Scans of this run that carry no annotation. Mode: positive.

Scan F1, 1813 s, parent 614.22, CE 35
307.95[8], 357.17[7], 358.21[6], 369.23[9], 399.37[25], 400.39[14], 401.39[19], 448.28[9], 449.44[8], 450.26[23], 451.37[15], 452.29[28], 469.39[13], 479.04[10], 490.34[8], 515.20[9], 539.38[7], 549.46[13], 566.85[31], 567.97[18], 579.54[6], 581.29[24], 582.37[8], 587.83[5], 590.97[11], 596.17[100], 597.24[30], 605.01[25]

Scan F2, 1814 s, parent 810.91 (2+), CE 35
308.24[3], 538.25[3], 666.08[14], 680.07[55], 680.99[4], 722.39[7], 723.09[9], 727.55[6], 736.60[100], 737.40[16], 788.17[22], 789.09[3], 793.23[9], 801.74[5], 994.51[4], 1065.51[9], 1066.49[4], 1164.58[16], 1165.55[10], 1221.63[7], 1222.64[5]

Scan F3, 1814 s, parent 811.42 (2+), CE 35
308.25[4], 456.23[2], 666.10[5], 666.71[12], 680.25[54], 680.98[15], 722.86[16], 723.84[2], 727.80[2], 736.70[100], 737.53[36], 788.49[26], 793.31[5], 793.94[6], 794.60[4], 801.86[4], 802.57[3], 994.46[3], 1065.45[6], 1066.58[6], 1164.55[14], 1165.61[16], 1166.71[5], 1221.59[4], 1222.56[11], 1358.88[2]

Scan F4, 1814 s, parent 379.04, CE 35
309.99[33], 310.98[100]

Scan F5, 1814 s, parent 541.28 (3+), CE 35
491.56[11], 497.99[3], 510.07[8], 525.75[4], 583.32[2], 680.44[6], 736.82[100]

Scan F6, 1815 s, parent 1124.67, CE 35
863.55[2], 864.51[3], 899.67[2], 994.57[6], 995.70[8], 1037.68[2], 1038.63[3], 1065.78[70], 1066.70[100], 1096.60[5], 1105.78[17], 1106.70[27]

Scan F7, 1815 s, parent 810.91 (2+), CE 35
456.18[4], 666.13[12], 671.57[2], 680.07[52], 681.00[5], 722.61[14], 723.43[2], 727.80[3], 728.45[2], 736.57[100], 737.45[11], 788.08[21], 789.03[3], 793.31[7], 794.20[2], 801.42[2], 994.40[3], 1065.46[8], 1066.49[4], 1164.51[16], 1165.58[11], 1221.56[8], 1222.53[3]

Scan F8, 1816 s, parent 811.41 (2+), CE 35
308.21[3], 439.24[3], 665.78[9], 666.60[12], 680.14[62], 680.98[18], 722.72[15], 723.56[4], 728.11[3], 736.27[57], 737.06[100], 738.11[4], 788.21[22], 788.99[8], 793.25[10], 794.00[6], 801.76[10], 802.38[4], 994.42[4], 995.47[4], 1065.54[8], 1066.59[7], 1164.54[18], 1165.56[18], 1166.63[5], 1221.54[8], 1222.62[7], 1223.67[2]

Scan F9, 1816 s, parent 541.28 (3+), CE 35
482.41[2], 491.53[14], 498.13[4], 509.80[9], 525.87[6], 680.16[6], 736.74[100], 737.45[9]

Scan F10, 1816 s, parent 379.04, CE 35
310.00[32], 310.99[100]

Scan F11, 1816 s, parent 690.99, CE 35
251.82[14], 346.39[6], 465.58[12], 479.44[5], 528.39[17], 529.14[11], 543.23[4], 572.70[14], 600.22[19], 608.39[24], 615.35[30], 616.97[39], 643.02[21], 655.24[35], 659.09[3], 668.32[23], 672.23[36], 673.31[100], 681.94[13]

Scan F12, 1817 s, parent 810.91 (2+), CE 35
308.28[2], 456.34[3], 666.03[13], 680.05[49], 680.87[5], 722.66[15], 723.44[2], 727.75[5], 728.46[3], 736.58[100], 737.47[11], 788.17[20], 789.04[3], 793.25[7], 794.07[3], 801.67[3], 994.51[5], 1065.49[5], 1066.55[4], 1164.52[19], 1165.68[10], 1221.59[8], 1222.68[3]

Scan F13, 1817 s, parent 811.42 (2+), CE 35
308.21[3], 439.17[2], 456.25[2], 666.22[13], 667.03[3], 671.55[2], 680.00[22], 680.63[39], 722.29[2], 723.07[14], 727.77[4], 728.45[4], 736.72[100], 737.59[35], 788.28[16], 789.16[8], 793.64[9], 802.11[5], 994.41[3], 995.49[5], 1065.53[5], 1066.51[7], 1164.52[10], 1165.59[17], 1166.67[6], 1221.69[2], 1222.59[6], 1223.71[2]

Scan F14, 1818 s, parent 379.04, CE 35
310.13[41], 311.03[100]

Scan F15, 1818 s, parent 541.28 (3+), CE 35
482.23[3], 491.62[16], 498.13[5], 509.95[10], 525.82[6], 529.58[2], 582.93[3], 680.31[5], 736.88[100]

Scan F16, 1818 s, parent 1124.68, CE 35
994.65[6], 995.64[6], 1037.76[3], 1038.82[4], 1065.66[67], 1066.63[100], 1067.66[3], 1095.82[4], 1096.79[3], 1105.71[17], 1106.70[26]

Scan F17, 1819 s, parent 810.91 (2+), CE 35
308.25[2], 666.16[13], 680.09[48], 680.96[4], 722.36[8], 723.04[7], 727.59[2], 728.19[2], 736.66[100], 788.09[16], 788.98[3], 793.51[8], 802.01[5], 994.40[4], 995.38[2], 1065.51[7], 1066.44[4], 1164.55[16], 1165.56[8], 1221.61[7], 1222.64[6]

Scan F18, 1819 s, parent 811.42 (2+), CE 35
308.24[3], 439.34[2], 666.20[10], 667.17[5], 671.33[3], 679.89[15], 680.53[42], 722.91[12], 727.92[6], 736.75[100], 737.60[19], 780.13[2], 788.19[15], 788.95[8], 793.24[6], 794.09[7], 801.74[5], 802.52[2], 994.53[3], 995.62[3], 1065.48[4], 1066.52[5], 1067.47[2], 1164.54[14], 1165.56[14], 1166.60[4], 1221.55[6], 1222.64[4]

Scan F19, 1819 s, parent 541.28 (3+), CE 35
482.24[3], 491.58[11], 497.84[3], 509.86[8], 525.76[5], 680.21[6], 736.86[100]

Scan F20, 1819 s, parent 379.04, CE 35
309.97[34], 310.96[100]

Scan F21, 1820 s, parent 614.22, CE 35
193.16[19], 194.94[26], 293.29[44], 383.92[18], 398.16[54], 399.51[60], 400.22[93], 401.24[41], 402.54[17], 415.22[37], 417.69[15], 448.71[21], 451.34[61], 452.34[75], 456.30[18], 530.50[33], 539.64[66], 548.34[35], 566.98[81], 582.35[41], 586.66[31], 588.22[46], 591.32[84], 596.19[100], 596.96[49], 599.38[80], 600.31[22], 604.64[87]

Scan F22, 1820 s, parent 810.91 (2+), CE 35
399.42[3], 439.27[4], 456.30[5], 538.24[2], 665.91[11], 666.51[8], 680.06[69], 680.91[11], 713.56[3], 722.64[23], 727.53[10], 728.42[3], 736.36[100], 737.04[71], 788.07[32], 789.05[4], 793.14[15], 794.14[6], 801.65[7], 994.45[6], 1065.54[13], 1066.50[7], 1164.52[29], 1165.53[11], 1166.61[4], 1221.57[13], 1222.67[10], 1223.73[3]

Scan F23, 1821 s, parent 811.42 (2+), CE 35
308.21[4], 665.78[7], 666.48[13], 680.12[75], 681.06[18], 722.70[16], 723.62[3], 727.72[4], 736.31[63], 737.03[100], 738.02[5], 788.20[27], 789.11[7], 792.82[4], 793.60[14], 794.37[5], 801.76[11], 802.53[3], 994.55[5], 995.46[3], 1065.49[8], 1066.50[6], 1164.53[20], 1165.52[16], 1166.64[3], 1221.54[7], 1222.54[8], 1223.61[3]

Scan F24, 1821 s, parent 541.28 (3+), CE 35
491.58[11], 498.03[4], 509.94[7], 525.89[4], 583.13[2], 680.28[4], 736.86[100]

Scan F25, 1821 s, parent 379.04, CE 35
310.07[32], 311.03[100]

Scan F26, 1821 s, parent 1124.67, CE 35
863.48[3], 994.66[7], 995.69[6], 1037.77[3], 1038.67[3], 1062.81[2], 1065.66[100], 1066.63[90], 1095.66[3], 1096.62[3], 1105.69[21], 1106.67[24]

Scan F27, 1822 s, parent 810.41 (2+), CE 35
308.20[4], 439.26[3], 456.26[4], 538.40[4], 665.78[11], 666.42[16], 671.35[4], 680.09[83], 681.22[4], 722.66[19], 728.11[10], 736.27[100], 736.98[84], 780.35[5], 787.86[20], 788.49[15], 789.11[4], 793.31[12], 794.06[5], 801.88[6], 994.53[6], 1065.52[16], 1066.50[8], 1164.49[28], 1165.53[16], 1166.45[5], 1221.58[11], 1222.73[8]

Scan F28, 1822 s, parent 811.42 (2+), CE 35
308.23[3], 439.03[2], 665.79[4], 666.52[13], 680.22[49], 680.99[17], 682.73[2], 722.73[15], 723.49[6], 728.15[7], 736.44[43], 737.08[100], 788.28[19], 789.12[8], 793.52[12], 794.48[4], 801.78[3], 802.54[3], 994.50[3], 995.46[3], 1065.49[5], 1066.47[8], 1164.54[13], 1165.55[16], 1166.57[4], 1221.60[5], 1222.62[6]

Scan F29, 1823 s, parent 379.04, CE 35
310.01[31], 311.00[100]

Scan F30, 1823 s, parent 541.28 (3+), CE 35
482.35[2], 491.57[12], 498.13[4], 509.92[9], 525.96[6], 680.30[4], 736.86[100]

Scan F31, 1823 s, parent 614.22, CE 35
221.32[7], 356.25[9], 375.02[10], 381.10[7], 398.18[15], 399.52[10], 400.35[8], 401.43[8], 438.84[7], 448.64[6], 449.38[6], 450.40[27], 451.41[20], 452.19[14], 456.25[11], 525.41[8], 533.47[9], 539.17[9], 565.46[6], 566.85[44], 567.50[22], 581.06[20], 582.55[12], 591.18[7], 596.20[100], 596.95[63], 600.05[7], 605.51[11]

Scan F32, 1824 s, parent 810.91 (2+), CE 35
308.20[3], 439.24[3], 456.22[4], 538.31[3], 666.19[16], 666.93[4], 671.32[4], 680.11[72], 680.97[8], 722.61[21], 727.63[6], 736.33[100], 737.10[76], 788.13[26], 792.69[4], 793.41[10], 794.07[4], 801.71[7], 994.47[7], 995.60[3], 1065.47[10], 1066.42[5], 1164.57[27], 1165.52[15], 1166.54[4], 1221.51[16], 1222.56[9], 1223.69[3]

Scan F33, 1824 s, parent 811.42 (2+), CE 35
308.02[3], 456.24[2], 666.27[12], 667.08[3], 672.08[2], 680.22[44], 680.98[14], 722.90[11], 723.63[3], 728.05[4], 736.72[100], 737.61[26], 788.28[15], 789.08[7], 793.67[8], 801.68[4], 802.50[3], 994.54[3], 995.42[3], 1065.51[5], 1066.51[5], 1164.58[13], 1165.63[15], 1166.70[5], 1221.53[4], 1222.60[5]

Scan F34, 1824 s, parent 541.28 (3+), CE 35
491.49[11], 498.39[2], 509.91[7], 525.88[5], 583.11[2], 680.18[6], 736.82[100]

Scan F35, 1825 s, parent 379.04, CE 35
310.05[30], 311.01[100]

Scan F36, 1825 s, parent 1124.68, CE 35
994.63[5], 995.62[7], 1038.68[4], 1065.64[42], 1066.63[100], 1067.77[2], 1096.71[4], 1105.66[9], 1106.66[28]

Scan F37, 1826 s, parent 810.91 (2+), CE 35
308.21[4], 438.80[3], 456.34[5], 555.23[3], 626.27[3], 666.10[22], 679.79[53], 680.48[45], 681.56[4], 722.37[7], 723.05[16], 727.72[7], 728.53[4], 736.34[84], 737.01[100], 787.91[20], 788.63[16], 793.13[14], 793.97[6], 801.73[8], 994.37[3], 1065.39[9], 1066.41[5], 1164.51[30], 1165.52[16], 1166.68[3], 1221.56[14], 1222.70[6]

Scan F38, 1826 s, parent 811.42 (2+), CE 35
308.26[3], 456.31[2], 666.20[14], 666.92[2], 680.24[52], 681.13[10], 722.72[11], 723.50[4], 727.52[3], 728.15[4], 736.73[100], 737.57[21], 788.21[17], 789.01[7], 793.26[5], 793.87[6], 801.77[6], 994.55[2], 995.50[3], 1065.58[6], 1066.56[6], 1164.55[12], 1165.55[15], 1166.58[4], 1221.59[4], 1222.59[8], 1223.57[2]

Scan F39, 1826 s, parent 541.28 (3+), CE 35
491.57[15], 498.06[5], 509.84[8], 526.00[5], 583.07[2], 680.27[4], 736.78[100], 737.42[8]

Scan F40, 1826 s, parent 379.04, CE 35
310.14[40], 311.01[100]

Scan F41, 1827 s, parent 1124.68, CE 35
864.58[2], 994.63[3], 995.70[7], 1037.64[2], 1038.65[4], 1065.70[51], 1066.66[100], 1095.57[2], 1096.69[5], 1105.62[10], 1106.67[26]

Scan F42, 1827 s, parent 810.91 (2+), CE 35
308.23[3], 439.23[2], 456.24[3], 666.07[15], 679.86[32], 680.55[23], 722.40[9], 723.03[6], 727.87[4], 736.56[100], 737.54[18], 788.11[18], 793.13[9], 793.89[2], 801.75[4], 994.44[3], 1065.45[8], 1066.43[4], 1164.50[18], 1165.54[7], 1166.59[2], 1221.53[8], 1222.52[5]

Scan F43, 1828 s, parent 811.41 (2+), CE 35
308.31[3], 538.29[3], 665.82[5], 666.59[15], 680.17[62], 681.05[14], 722.81[17], 723.47[5], 727.97[6], 736.31[49], 737.03[100], 738.02[6], 788.18[25], 788.90[8], 793.70[11], 802.00[9], 994.52[4], 995.46[4], 1065.51[9], 1066.55[8], 1067.58[3], 1164.53[13], 1165.56[19], 1166.62[8], 1221.58[7], 1222.59[8], 1223.54[4], 1359.57[2]

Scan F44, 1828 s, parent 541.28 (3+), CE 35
491.62[12], 497.82[3], 498.46[2], 509.92[10], 526.13[6], 626.50[2], 680.57[4], 736.82[100]

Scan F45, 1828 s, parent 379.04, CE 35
309.98[27], 310.96[100]

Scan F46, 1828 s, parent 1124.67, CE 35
863.54[3], 994.57[8], 995.63[7], 1037.63[4], 1038.65[3], 1065.67[100], 1066.63[89], 1067.66[2], 1095.62[4], 1096.64[3], 1105.68[22], 1106.70[24]

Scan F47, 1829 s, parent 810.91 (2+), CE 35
308.24[3], 456.38[2], 665.93[10], 666.59[6], 680.06[44], 680.97[5], 722.61[9], 727.59[6], 728.35[3], 736.58[100], 737.44[12], 788.12[19], 789.02[2], 793.16[7], 794.12[4], 801.66[5], 994.45[5], 1065.46[7], 1066.52[4], 1164.55[21], 1165.57[10], 1166.78[2], 1221.66[7], 1222.62[4], 1223.46[2]

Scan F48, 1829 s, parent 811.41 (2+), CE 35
308.28[2], 456.40[2], 666.18[16], 666.99[3], 680.34[72], 681.40[4], 682.38[2], 722.74[13], 723.51[6], 728.45[4], 736.47[51], 737.16[100], 779.68[3], 787.79[7], 788.58[19], 793.31[8], 794.07[7], 802.17[8], 994.46[5], 995.54[3], 1065.42[6], 1066.53[8], 1164.68[15], 1165.60[17], 1166.68[4], 1221.66[4], 1222.56[7], 1223.56[2]

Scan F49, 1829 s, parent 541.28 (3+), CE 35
491.46[10], 498.08[3], 509.83[6], 525.78[7], 680.23[4], 736.86[100]

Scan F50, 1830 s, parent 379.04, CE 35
309.98[31], 310.97[100]

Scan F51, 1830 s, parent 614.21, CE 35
354.74[17], 355.50[12], 369.48[25], 370.37[12], 398.42[21], 399.29[33], 400.43[38], 401.34[18], 428.27[22], 440.34[22], 448.25[33], 451.34[27], 452.43[41], 456.20[13], 484.49[18], 493.55[15], 514.60[12], 530.73[19], 539.37[38], 547.91[32], 555.57[12], 567.04[100], 581.44[26], 591.42[16], 595.48[24], 596.33[56], 596.96[28], 604.62[33]

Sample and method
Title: Comparison of leaf metabolites among spinach varieties 2
Accession: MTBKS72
